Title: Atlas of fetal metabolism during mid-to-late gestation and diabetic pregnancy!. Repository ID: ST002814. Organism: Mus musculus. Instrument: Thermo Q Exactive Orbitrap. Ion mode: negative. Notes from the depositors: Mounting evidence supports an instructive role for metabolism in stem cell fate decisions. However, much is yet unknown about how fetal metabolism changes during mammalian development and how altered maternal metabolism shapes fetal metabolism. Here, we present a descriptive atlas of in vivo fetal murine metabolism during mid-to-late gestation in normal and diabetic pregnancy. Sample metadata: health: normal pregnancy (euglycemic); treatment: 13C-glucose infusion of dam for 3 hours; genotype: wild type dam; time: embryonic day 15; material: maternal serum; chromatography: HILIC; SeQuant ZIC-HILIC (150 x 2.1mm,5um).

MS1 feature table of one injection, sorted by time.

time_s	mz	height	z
250	408.1392	1.6e5	1
250	115.0188	1.1e5	-
250	105.0426	9.0e4	-
250	164.0482	6.5e4	-
250	161.0633	6.2e4	-
250	294.0405	4.9e4	-
250	133.0297	4.0e4	-
250	377.1403	3.3e4	-
250	299.1232	3.3e4	-
250	201.0625	3.1e4	-
250	160.0385	3.0e4	-
250	110.0231	2.3e4	-
254	89.0106	3.9e5	1
254	103.0502	1.5e5	-
254	425.1182	7.2e4	-
254	412.1013	6.0e4	-
254	279.0667	5.1e4	-
254	103.0528	4.5e4	-
254	94.0484	4.4e4	-
254	187.0683	3.7e4	-
254	187.0118	3.5e4	-
254	223.0177	3.4e4	-
254	177.0752	2.6e4	-
254	350.1076	2.5e4	-
257	89.0347	4.3e5	-
257	221.0107	3.3e5	-
257	90.0352	2.8e5	-
257	92.0088	2.7e5	-
257	71.0123	2.1e5	-
257	193.0608	2.1e5	-
257	188.0502	1.8e5	-
257	197.0301	8.7e4	-
257	404.1291	6.9e4	-
257	263.1233	6.5e4	-
257	427.1101	5.8e4	-
257	192.9965	5.5e4	-
257	162.0212	4.1e4	-
257	435.0872	3.6e4	-
257	366.9615	3.4e4	-
257	238.0911	3.3e4	-
257	166.0294	2.9e4	-
257	481.1910	2.7e4	-
260	245.0765	4.6e5	1
260	89.0178	2.9e5	-
260	90.0168	2.8e5	-
260	92.0100	2.5e5	-
260	243.0609	2.5e5	1
260	233.0824	2.2e5	1
260	199.0365	1.7e5	-
260	90.0289	1.5e5	-
260	224.0209	1.2e5	-
260	92.0368	8.1e4	-
260	92.0383	8.1e4	-
260	338.0353	7.2e4	-
260	179.0545	7.1e4	-
260	110.0342	6.4e4	-
260	74.0231	6.3e4	-
260	239.0911	5.5e4	-
260	142.0855	5.4e4	-
260	413.1658	5.1e4	-
260	341.0780	4.9e4	-
260	236.0842	4.8e4	-
260	300.1093	4.1e4	-
260	379.0987	3.6e4	-
260	410.1549	3.5e4	-
260	173.9558	3.0e4	-
260	136.0267	2.0e4	-
263	189.0557	4.4e5	1
263	288.9847	3.8e5	1
263	89.0190	3.7e5	1
263	89.0283	3.2e5	1
263	89.0169	2.8e5	-
263	92.0568	2.6e5	-
263	226.0819	2.0e5	-
263	130.1006	1.5e5	-
263	188.0594	1.4e5	1
263	192.0662	1.3e5	-
263	263.0220	1.2e5	-
263	157.0114	1.1e5	-
263	239.0385	1.1e5	-
263	219.0759	1.1e5	1
263	164.0336	6.9e4	-
263	174.0392	6.1e4	-
263	269.9779	5.9e4	-
263	174.0755	5.8e4	-
263	328.0436	5.7e4	-
263	232.0860	5.2e4	-
263	236.0924	4.8e4	-
263	165.0305	4.7e4	-
263	211.0071	3.8e4	-
263	96.0075	3.6e4	-
263	191.0696	3.5e4	-
263	117.0345	3.0e4	-
263	135.0468	2.8e4	-
263	281.0346	2.7e4	-
263	232.9233	2.6e4	-
263	333.0924	2.5e4	-
263	170.0443	2.5e4	-
263	197.0040	2.2e4	-
267	92.0431	2.5e5	-
267	89.0464	1.8e5	-
267	291.0880	1.7e5	1
267	270.9742	1.6e5	-
267	387.0753	1.3e5	-
267	130.0457	1.2e5	-
267	92.0451	1.1e5	-
267	287.9884	1.1e5	-
267	374.1552	9.8e4	1
267	291.9948	8.8e4	-
267	279.0376	8.0e4	-
267	346.1175	7.7e4	-
267	358.1490	7.0e4	-
267	78.9939	6.9e4	-
267	238.1072	6.4e4	-
267	187.0233	5.6e4	-
267	223.0379	4.9e4	-
267	294.0979	4.5e4	-
267	353.0318	3.8e4	-
267	194.0441	3.8e4	-
267	94.9689	3.4e4	-
267	213.1118	3.1e4	-
267	376.1704	3.0e4	-
267	187.1074	2.9e4	-
267	88.9766	2.8e4	-
267	194.0282	2.1e4	-
267	261.1483	1.9e4	-
270	170.9953	2.1e5	-
270	238.1264	1.1e5	-
270	235.0379	5.0e4	-
270	154.9456	4.8e4	-
270	292.1024	4.3e4	-
270	149.0542	4.2e4	-
270	381.2013	3.6e4	-
270	273.9842	3.3e4	-
270	144.0438	3.3e4	-
270	185.1532	3.1e4	-
270	245.1381	2.8e4	-
270	199.0267	2.5e4	-
273	172.9562	2.9e5	-
273	89.0285	2.8e5	-
273	230.1131	2.0e5	1
273	130.0686	1.8e5	-
273	324.1647	1.8e5	-
273	207.0760	1.7e5	-
273	336.0708	1.6e5	1
273	130.0907	1.2e5	-
273	159.0282	9.3e4	-
273	90.0291	9.0e4	-
273	304.0511	8.0e4	-
273	270.1007	7.3e4	-
273	192.0320	7.0e4	-
273	396.0698	6.8e4	-
273	151.0054	6.7e4	-
273	222.0143	6.4e4	-
273	155.0444	5.8e4	-
273	118.0493	5.7e4	-
273	348.0895	5.7e4	-
273	347.1093	5.2e4	-
273	229.0469	5.2e4	-
273	130.0943	4.6e4	-
273	343.0617	4.5e4	-
273	231.0972	4.2e4	-
273	242.1020	4.1e4	-
273	253.0372	3.9e4	-
273	170.0780	3.9e4	-
273	243.1223	3.8e4	-
273	226.1071	3.7e4	-
273	205.0895	3.6e4	-
273	145.0125	3.5e4	-
273	166.0601	3.5e4	-
273	226.0737	3.4e4	-
273	375.0210	3.1e4	-
273	193.0406	3.0e4	-
273	199.0903	3.0e4	-
273	142.9944	2.9e4	-
273	185.0552	2.8e4	-
273	310.1283	2.8e4	-
273	363.1757	2.6e4	-
273	339.0806	2.6e4	-
273	154.0605	2.6e4	-
276	100.9840	2.6e5	-
276	173.0551	2.5e5	-
276	149.0438	1.8e5	-
276	202.1070	1.7e5	-
276	160.0962	1.7e5	-
276	161.0438	1.6e5	-
276	197.0205	1.3e5	-
276	264.1077	1.3e5	-
276	131.0437	1.2e5	-
276	372.1030	1.1e5	-
276	301.9991	8.2e4	-
276	217.0508	8.0e4	-
276	220.0914	7.0e4	-
276	144.9737	6.8e4	-
276	169.0160	6.2e4	-
276	130.0740	5.6e4	-
276	130.0922	5.4e4	-
276	247.0922	4.7e4	-
276	264.0723	4.6e4	-
276	148.0057	3.9e4	-
276	182.9793	3.5e4	-
276	130.0767	3.4e4	-
276	236.0584	3.1e4	-
276	184.0964	3.1e4	-
276	184.9884	3.1e4	-
276	193.1410	2.4e4	-
279	308.0720	1.2e5	-
279	200.1025	5.8e4	-
279	393.0705	5.7e4	-
279	185.0262	3.2e4	-
279	118.0402	3.0e4	-
279	339.1213	3.0e4	-
279	128.0180	2.7e4	-
279	95.0034	2.7e4	-
279	166.1093	2.5e4	-
282	306.0565	3.9e5	1
282	158.1169	1.4e5	-
282	130.0810	1.1e5	-
282	256.0661	6.4e4	-
282	131.0826	5.8e4	-
282	334.0430	3.0e4	-
282	100.0513	2.6e4	-
282	241.1068	2.4e4	-
282	220.1455	2.2e4	-
282	253.0850	2.1e4	-
285	217.0815	2.2e5	-
285	130.0455	1.3e5	-
285	293.1091	9.5e4	-
285	259.0672	8.7e4	-
285	181.0351	7.7e4	-
285	218.0848	6.7e4	-
285	219.0882	6.1e4	-
285	236.0511	6.0e4	-
285	310.0953	5.8e4	-
285	123.9870	4.3e4	-
285	124.9829	4.2e4	-
285	213.0113	4.0e4	-
285	150.0155	3.8e4	-
285	130.1072	2.9e4	-
285	236.9784	2.5e4	-
285	282.0838	1.7e4	-
285	110.0231	1.7e4	-
288	273.0751	1.8e5	-
288	201.1117	1.1e5	-
288	112.0217	8.5e4	-
288	179.0656	7.1e4	-
288	130.1003	6.9e4	-
288	280.0772	5.1e4	-
288	176.0549	5.0e4	-
288	184.9664	4.8e4	-
288	328.0981	4.2e4	-
288	101.9792	4.2e4	-
288	251.0306	4.0e4	-
288	339.9256	3.2e4	-
288	283.1321	3.1e4	-
291	156.0115	2.5e5	-
291	130.0700	1.9e5	-
291	183.0280	8.8e4	-
291	157.0149	7.9e4	-
291	300.1187	7.6e4	-
291	253.0769	5.3e4	-
291	233.0200	5.1e4	-
291	242.0505	4.4e4	-
291	444.1964	4.1e4	-
291	158.0182	3.7e4	-
291	244.0307	3.0e4	-
291	373.0901	2.9e4	-
291	148.0897	2.9e4	-
291	131.0082	2.5e4	-
291	209.0529	2.0e4	-
291	192.0875	1.7e4	-
295	182.9540	8.8e4	-
295	188.0348	5.1e4	-
295	191.0843	4.4e4	-
295	189.0864	4.1e4	-
295	225.0753	4.1e4	-
295	272.0489	3.3e4	-
295	322.0072	3.2e4	-
295	113.0250	3.0e4	-
295	312.1033	2.8e4	-
295	127.0496	2.8e4	-
295	134.0806	2.8e4	-
295	175.0232	2.7e4	-
295	342.1215	2.5e4	-
295	253.0487	1.7e4	-
295	169.0854	1.7e4	-
297	144.0285	3.8e5	1
297	235.9522	2.7e5	-
297	267.0723	1.9e5	1
297	190.0809	1.6e5	-
297	126.0180	1.5e5	1
297	269.0404	1.4e5	-
297	266.0618	1.0e5	-
297	153.0289	7.1e4	-
297	209.0400	6.6e4	-
297	249.1079	3.9e4	-
297	231.0219	3.7e4	-
297	100.0387	3.2e4	-
297	406.1964	3.1e4	-
297	341.1185	3.1e4	-
297	495.1166	2.9e4	-
297	236.9518	2.8e4	-
297	313.9295	2.4e4	-
297	148.0360	2.3e4	-
297	169.0603	2.1e4	-
297	260.1126	2.0e4	-
297	185.1166	2.0e4	-
301	225.0631	2.7e5	1
301	320.1600	2.5e5	1
301	206.0445	2.2e5	1
301	288.0589	1.2e5	-
301	317.0991	1.2e5	-
301	203.0659	1.0e5	-
301	216.0975	1.0e5	-
301	278.1233	6.2e4	-
301	283.0671	5.7e4	-
301	279.0932	4.3e4	-
301	265.0560	4.1e4	-
301	148.0228	3.5e4	-
301	203.1147	3.1e4	-
301	114.0180	2.3e4	-
301	132.0284	1.4e4	-
301	94.9758	1.4e4	-
304	414.1685	1.7e5	1
304	283.0770	1.2e5	-
304	182.9360	1.2e5	-
304	236.0035	1.1e5	-
304	284.0611	9.9e4	-
304	429.1522	8.8e4	-
304	209.9674	7.5e4	-
304	407.1705	5.9e4	-
304	203.0493	5.6e4	-
304	305.0688	4.9e4	-
304	203.1575	4.2e4	-
304	203.0894	4.2e4	-
304	372.9690	4.0e4	-
304	253.0301	3.8e4	-
304	285.0645	3.8e4	-
304	241.0371	3.6e4	-
304	230.1021	3.5e4	-
304	139.0054	3.5e4	-
304	176.0006	2.7e4	-
304	193.0339	2.0e4	-
304	329.1014	2.0e4	-
307	373.0011	4.2e5	-
307	254.0142	3.3e5	-
307	298.9551	2.3e5	-
307	223.0720	2.2e5	-
307	227.0856	1.6e5	-
307	313.0697	1.3e5	-
307	130.0493	1.1e5	-
307	284.0139	9.4e4	-
307	145.0602	7.1e4	-
307	116.0489	5.9e4	-
307	80.9722	5.5e4	-
307	142.9903	4.5e4	-
307	316.1151	4.2e4	-
307	182.0112	3.3e4	-
307	142.0646	3.2e4	-
307	137.0259	2.1e4	-
307	193.1065	1.6e4	-
310	126.9033	4.0e5	-
310	222.0685	2.9e5	-
310	199.0644	2.8e5	-
310	224.0753	2.1e5	-
310	136.0387	1.8e5	-
310	425.1077	1.5e5	-
310	387.1157	1.5e5	1
310	421.1097	1.4e5	1
310	344.0734	1.3e5	-
310	406.0888	1.2e5	-
310	124.9741	1.0e5	-
310	125.0043	9.2e4	-
310	346.0796	7.4e4	-
310	336.0776	6.2e4	-
310	124.9519	6.0e4	-
310	442.1132	5.6e4	-
310	346.0891	5.4e4	-
310	203.1111	5.3e4	-
310	424.1197	5.2e4	-
310	403.1107	4.9e4	-
310	423.1162	4.5e4	-
310	315.0375	4.2e4	-
310	516.1583	4.0e4	-
310	272.9710	3.9e4	-
310	342.0962	3.3e4	-
313	199.0037	4.9e5	-
313	347.0164	1.9e5	-
313	632.1700	1.4e5	-
313	389.0836	1.4e5	-
313	182.9878	1.0e5	-
313	182.9711	9.1e4	-
313	225.0789	7.5e4	-
313	79.9554	7.1e4	-
313	125.9892	5.8e4	-
313	137.0339	5.8e4	-
313	121.0489	4.8e4	-
313	154.0493	4.7e4	-
313	355.0533	4.6e4	-
313	132.1013	4.3e4	-
